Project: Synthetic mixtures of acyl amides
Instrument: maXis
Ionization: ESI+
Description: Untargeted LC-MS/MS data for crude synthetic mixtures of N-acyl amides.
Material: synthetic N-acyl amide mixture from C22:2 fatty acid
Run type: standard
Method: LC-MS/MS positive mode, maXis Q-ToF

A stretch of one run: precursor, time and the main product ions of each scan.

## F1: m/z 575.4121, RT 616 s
strong (>30%): 575.412
weak (<5%): 573.481 123.042 573.409 573.292 197.079 329.157 442.365 88.114 195.100 151.076 181.085 235.130 193.082 211.093 515.375 251.128 181.123 517.455 253.104 180.080 311.176 325.171

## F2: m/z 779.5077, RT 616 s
strong (>30%): 376.357
medium (5-30%): 377.362 444.359 743.532 390.373 393.251 779.513 447.430
weak (<5%): 445.362 464.458 744.536 765.726 442.347 322.250 402.375 112.088 515.363 680.569 374.343 95.060 446.443 777.554 617.429 426.352 326.229 403.378 420.377

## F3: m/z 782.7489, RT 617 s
strong (>30%): 782.749
medium (5-30%): 376.357 377.361
weak (<5%): 390.373 447.431 378.368 464.458 780.734 444.359 765.729 391.379 764.737

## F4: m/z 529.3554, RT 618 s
strong (>30%): 144.081
medium (5-30%): 475.369 476.372 123.041 381.292 145.084 181.084 493.380 333.276 267.122 527.443 130.067 458.346 193.086 527.396 197.080
weak (<5%): 237.112 512.333 395.261 124.047 161.107 221.114 122.098 477.377 163.073 223.093 473.354 281.139

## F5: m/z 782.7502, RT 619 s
strong (>30%): 782.750 376.358
medium (5-30%): 377.362
weak (<5%): 390.374 447.431 378.366 464.455 765.724 391.378 764.737

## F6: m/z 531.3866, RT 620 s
strong (>30%): 531.387 144.081
medium (5-30%): 475.365
weak (<5%): 123.043 254.192 458.340 493.379 529.420 529.379 476.372 181.084 161.107 459.342 145.083 195.102 529.266 430.341 255.194 219.107 107.085 333.283 159.093 209.076 307.159 95.085 97.063 206.096 156.075

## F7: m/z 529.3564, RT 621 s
strong (>30%): 144.081
medium (5-30%): 475.371 254.191 145.083 476.375 493.381 156.082 123.042 527.451 161.106
weak (<5%): 333.282 458.345 221.114 381.292 267.124 209.078 197.079 459.343 124.084 153.049 250.163 179.106 163.071 237.109 430.352 295.118 206.095 158.097

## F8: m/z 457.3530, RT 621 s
strong (>30%): 457.352
medium (5-30%): 137.058 121.064 181.083
weak (<5%): 144.083 88.112 197.078 123.043 193.084 311.147 211.089 209.082 165.051 402.370 237.113 195.099 155.063 305.283 325.165 97.064 214.125 223.093 420.387 109.103 371.186 265.142 283.113 95.088

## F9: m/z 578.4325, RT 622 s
strong (>30%): 442.367 542.457 575.413 576.415 443.370
medium (5-30%): 543.458 320.257 416.352 578.430 544.462 444.374
weak (<5%): 346.276 123.041 251.127 417.356 181.082 279.121 420.386 255.123 321.260 347.275

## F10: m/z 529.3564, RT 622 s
strong (>30%): 144.081
medium (5-30%): 527.442 475.369 181.084 123.042 209.079 183.062 493.377 458.350 165.056 145.081 107.087 193.080 295.152 311.150 381.190 279.120
weak (<5%): 149.133 161.106 211.097 267.121 121.062 476.368 527.276 182.088 93.073 195.098 197.081

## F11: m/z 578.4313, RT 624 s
strong (>30%): 442.367 542.456 575.412 543.458
medium (5-30%): 443.371 576.419 578.433 320.256 544.460
weak (<5%): 346.272 444.375 416.350 123.042 181.083

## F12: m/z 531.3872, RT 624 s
strong (>30%): 531.388
weak (<5%): 529.428 144.080 197.080 251.126 211.096 137.060 123.041 209.081 529.340 529.380 255.120 237.109 193.083 178.091 165.087 181.084 193.121 223.130 235.130 192.079 179.069 475.366 233.121 139.074 529.270 267.123

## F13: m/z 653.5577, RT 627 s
strong (>30%): 653.558
medium (5-30%): 615.448 515.358 650.452
weak (<5%): 616.450 516.365 123.042 651.458 193.085 323.149 295.156 223.094 144.080 195.099 237.112 181.087 265.144 617.460 651.348 253.114 309.131 255.118 325.164 283.119 517.367 209.077 365.185 125.022

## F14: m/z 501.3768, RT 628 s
strong (>30%): 501.376
medium (5-30%): 123.042
weak (<5%): 137.059 144.081 195.100 237.110 197.080 251.127 267.126 499.372 181.083 209.076 499.290 309.166 193.085 165.052 253.147 211.095 255.116 253.105 271.119 499.252 235.128 195.063 295.146 333.277 235.098 281.132

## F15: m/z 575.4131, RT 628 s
strong (>30%): 575.413
medium (5-30%): 442.367 542.456
weak (<5%): 573.486 573.408 193.083 123.042 543.464 443.378 181.083 329.157 573.293 515.446 88.114 311.145 237.110 323.141 253.139 238.179 197.076 195.102 320.259 177.087 346.275 572.498 164.104 572.456 235.131

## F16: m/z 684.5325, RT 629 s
strong (>30%): 298.275 420.385
medium (5-30%): 402.373 299.279 88.112 421.388 333.283 470.325 308.296 403.380
weak (<5%): 123.042 653.521 305.289 296.258 195.099 610.447 149.133 300.286 109.102 456.358 240.197 315.270 121.066 267.120 137.058 682.394 684.541 181.083

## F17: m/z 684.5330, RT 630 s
strong (>30%): 298.275 420.384
medium (5-30%): 88.113 402.374 299.277 333.280 421.387 308.297
weak (<5%): 123.043 403.373 470.324 135.118 456.363 305.284 653.526 315.273 610.447 175.150 334.283 163.147 95.086 209.079 121.101 195.099 300.278 369.252

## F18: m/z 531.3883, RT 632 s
strong (>30%): 531.387
medium (5-30%): 529.460
weak (<5%): 144.081 181.085 123.042 529.348 197.078 475.365 376.359 528.446 209.076 255.122 193.084 179.069 237.115 277.108 211.095 198.085 271.115 293.170 493.389 529.268 161.109 277.141 349.176 137.055

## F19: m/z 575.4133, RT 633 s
strong (>30%): 575.414 442.367 542.455
medium (5-30%): 443.371 543.458 346.273 573.489 416.350
weak (<5%): 386.305 478.345 123.041 573.403 181.085 316.262 307.156 290.244 573.301

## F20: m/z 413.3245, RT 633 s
strong (>30%): 413.325
medium (5-30%): 123.042 144.081 223.099
weak (<5%): 411.203 411.232 224.098 209.082 181.084 221.115 121.067 95.088 253.106 197.080 411.305 165.090 225.113 235.137 298.286 137.056

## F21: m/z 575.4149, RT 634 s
strong (>30%): 442.368 575.415 542.456
medium (5-30%): 443.371 543.461 346.272 416.353 386.308
weak (<5%): 316.262 573.487 478.343 444.378 573.446 164.105

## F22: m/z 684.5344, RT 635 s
strong (>30%): 298.276 420.385
medium (5-30%): 88.113 402.374 299.279 308.297 421.389 333.280 403.376 305.285 456.362 315.270
weak (<5%): 334.282 310.276 221.191 123.043 240.195 149.133 226.219 135.118 332.295 309.302

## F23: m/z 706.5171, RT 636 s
strong (>30%): 670.540 442.367 706.517 320.258 671.543 346.272 544.433
medium (5-30%): 443.371 416.350 321.260 672.546 545.442 347.277 444.374
weak (<5%): 373.272 144.081 417.357 123.042 209.080 703.429 673.544 197.081 223.094 478.346 703.559 475.378

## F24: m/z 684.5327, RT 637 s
strong (>30%): 298.275
medium (5-30%): 420.384 88.112 299.278 402.373 333.280 421.388 308.295
weak (<5%): 403.378 240.196 315.269 305.284 310.276 456.360

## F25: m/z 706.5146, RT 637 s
strong (>30%): 670.538 320.257 442.366 706.516 671.542 544.434
medium (5-30%): 416.351 346.272 443.371 321.259 545.438 672.540 417.355
weak (<5%): 373.274 347.273 444.376 144.081 546.437 277.178 374.277 478.346 673.547

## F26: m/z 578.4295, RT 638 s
strong (>30%): 442.365 542.453 443.369
medium (5-30%): 346.272 543.456 416.350 575.412 576.414 578.430 347.275 417.353
weak (<5%): 544.462 444.372 386.302

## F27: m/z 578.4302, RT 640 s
strong (>30%): 442.365 542.454 346.272
medium (5-30%): 443.369 543.457 416.350 575.413 578.431 347.276 576.415
weak (<5%): 444.375 417.353 544.459 386.304

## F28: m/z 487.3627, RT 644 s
strong (>30%): 487.362
weak (<5%): 123.042 485.340 485.313 195.099 137.057 211.093 144.084 197.080 237.113 209.080 251.123 191.064 181.086 253.103 305.160 485.391 223.090 307.151 265.143 239.092

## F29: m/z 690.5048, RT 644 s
strong (>30%): 653.524 654.527 298.276 299.277
medium (5-30%): 690.503 527.420 88.113 421.387 655.528 403.378 300.281 420.387
weak (<5%): 528.421 334.282 402.375 404.382 422.390 333.278 149.131 687.580 656.534 306.286 89.118 459.359

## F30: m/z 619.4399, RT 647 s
strong (>30%): 619.440
weak (<5%): 617.427 540.011 123.041 582.490 265.104 137.058 617.351 617.567 442.365 335.150 195.102 293.131 337.167 558.017 165.089 197.079 279.122 181.083 178.089 313.159 365.189 144.086 349.202 616.522 193.081 583.488 335.183

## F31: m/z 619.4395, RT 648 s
strong (>30%): 619.440
weak (<5%): 181.083 582.487 540.006 617.432 617.325 123.043 617.470 616.529 329.160 617.373 335.147 455.983 442.363 617.517 255.119 237.110 193.083 277.143 183.059 309.179 346.162 121.064 559.497 267.120 541.004 583.491 295.150

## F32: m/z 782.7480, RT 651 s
strong (>30%): 782.748
medium (5-30%): 376.358 377.360
weak (<5%): 378.366 390.375 780.660 765.721 779.665 209.080 450.347 195.101 405.382 407.400 181.082 253.101 406.387 780.724 766.739 349.168 464.458 193.082 367.174 421.217 448.469 325.167 221.116 780.517 376.294

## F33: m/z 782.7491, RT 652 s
strong (>30%): 782.748 376.356
medium (5-30%): 377.362
weak (<5%): 378.373 779.659 464.454 390.374 195.102 137.057 181.083 780.730 780.653 123.043 237.110 305.143 405.380 447.432 295.161 450.339 444.361 406.390 766.727 309.167 322.253 379.179 283.120 209.079 391.377

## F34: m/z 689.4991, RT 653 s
strong (>30%): 653.522 654.526
medium (5-30%): 689.498 655.526 527.419 298.274
weak (<5%): 687.533 88.112 181.083 687.572 528.425

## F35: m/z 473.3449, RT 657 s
strong (>30%): 473.344
weak (<5%): 197.081 209.079 123.041 471.333 137.057 237.106 181.087 305.162 221.118 210.079 267.123 415.287 417.301 471.229 471.263 249.150

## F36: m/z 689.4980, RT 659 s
strong (>30%): 653.522 654.525 689.499
medium (5-30%): 527.419 655.530 298.274 123.042 528.424 687.563 299.282 181.083
weak (<5%): 686.443 209.079 404.393 687.442 686.567 255.118 329.160 88.112 267.122 137.060 253.109 653.432 442.364 121.063 313.154 197.078 626.532

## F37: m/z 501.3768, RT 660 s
strong (>30%): 501.376
weak (<5%): 123.041 181.085 209.080 195.099 137.057 255.119 193.081 223.093 499.360 197.079 237.113 253.105 369.193 177.092 182.087 179.070 447.346 499.251 124.047 445.227 225.074 279.118 311.146 238.116 295.148 179.104 235.125

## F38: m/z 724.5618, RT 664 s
strong (>30%): 338.306 298.273
medium (5-30%): 339.310 424.354 721.509 88.113 391.282 652.524 722.502 373.270 420.387 356.270 299.278 425.359
weak (<5%): 653.532 402.375 137.057 421.386 392.283 685.440 688.498 320.297 237.110 123.040 374.276 442.368 195.102 197.080

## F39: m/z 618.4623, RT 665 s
strong (>30%): 442.366 582.486 443.371
medium (5-30%): 583.488 618.461 414.371 346.273
weak (<5%): 615.529 444.370 584.490 482.395 320.258 478.344 456.382 616.534

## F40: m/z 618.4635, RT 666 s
strong (>30%): 442.367 582.487 443.372
medium (5-30%): 583.489 618.466 320.257 444.370 584.499 123.042
weak (<5%): 414.373 346.274 615.528 456.382 372.287 321.260 197.079 482.405 235.131 151.097

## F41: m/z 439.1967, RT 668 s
strong (>30%): 123.042 437.222 209.080 193.086 237.110 181.083 137.059 267.122 251.130 121.063 223.097 207.098 179.068 277.142 439.193
medium (5-30%): 253.109 163.072 265.107 235.133 279.157 321.140 197.078 307.152 221.112 183.066 351.189 309.137 164.082

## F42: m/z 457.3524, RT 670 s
strong (>30%): 457.352
weak (<5%): 209.081 137.060 179.067 139.075 455.336 181.085 197.081 267.123 143.014 195.100 329.160 251.128 325.165 237.112 121.065 123.041 193.083 255.125 163.079 211.093 165.055 221.113 327.176 321.134

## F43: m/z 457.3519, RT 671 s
strong (>30%): 457.352
medium (5-30%): 123.042
weak (<5%): 193.083 455.227 209.081 181.083 255.121 197.079 269.138 137.054 267.120 235.130 121.063 237.108 195.097 223.093 251.131 420.390 179.073 239.085 211.093 207.105

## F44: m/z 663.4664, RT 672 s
strong (>30%): 663.468
medium (5-30%): 123.042
weak (<5%): 181.085 661.433 137.058 183.062 197.080 195.100 661.342 235.096 237.114 661.532 209.083 323.150 329.157 193.084 363.181 265.142 355.283 660.522 383.165 191.109 377.236 579.433 365.198 584.509 177.090

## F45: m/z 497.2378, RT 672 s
strong (>30%): 237.112 123.042 181.085 495.439 195.101 137.057 121.063 235.130 179.069 495.257 209.077 193.085 251.128 497.238 255.124 223.093 238.113 495.218 177.087 221.113
medium (5-30%): 495.341 197.079 253.108 211.093 367.176 293.130 193.119 251.090

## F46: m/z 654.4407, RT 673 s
strong (>30%): 442.366 582.485 443.370
medium (5-30%): 346.273 583.490 424.357 618.464 456.381 654.439 425.359 620.463 470.356 619.462 347.274
weak (<5%): 584.492 457.383 426.367 444.369 123.040 237.110 295.153 386.303 651.454 181.087 414.373 478.338 351.180 471.373

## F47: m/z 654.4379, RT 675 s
strong (>30%): 442.366 582.488
medium (5-30%): 346.272 583.489 443.369 424.355 618.461 456.380 619.465 654.438 425.358 620.462 470.357 457.386 444.374 347.277 584.495 123.043
weak (<5%): 209.079 323.146 651.479 621.462

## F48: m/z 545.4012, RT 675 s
strong (>30%): 545.401
weak (<5%): 123.041 193.084 543.427 209.081 197.082 255.122 181.085 137.055 195.099 543.273 283.119 487.302 169.052 221.113 253.136 305.142 256.122 265.099 205.085 233.111 277.104

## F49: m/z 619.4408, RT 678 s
strong (>30%): 619.440
medium (5-30%): 442.367
weak (<5%): 582.486 123.043 329.159 137.060 617.431 443.364 279.155 583.495 209.079 617.395 224.201 179.070 251.127 181.084 331.181 584.499 351.145 617.328 616.542 193.087 307.115 253.145 255.120 616.456 617.556 313.162

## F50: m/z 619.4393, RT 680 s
strong (>30%): 619.439
weak (<5%): 442.366 582.487 123.042 209.083 584.496 181.084 617.313 616.536 617.445 616.443 583.497 617.549 323.148 179.103 193.086 223.095 539.995 311.148 195.095 295.151 329.154 558.464 443.372 78.976 255.120 461.363 253.105

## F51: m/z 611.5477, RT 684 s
strong (>30%): 611.547
weak (<5%): 123.042 181.083 209.076 179.068 295.154 195.100 163.073 249.111 251.124 177.089 137.059 609.334 193.084 183.064 235.131 138.064 267.124 251.083 253.101 223.094 609.519 121.062 239.092 311.143 253.140 333.280 237.112
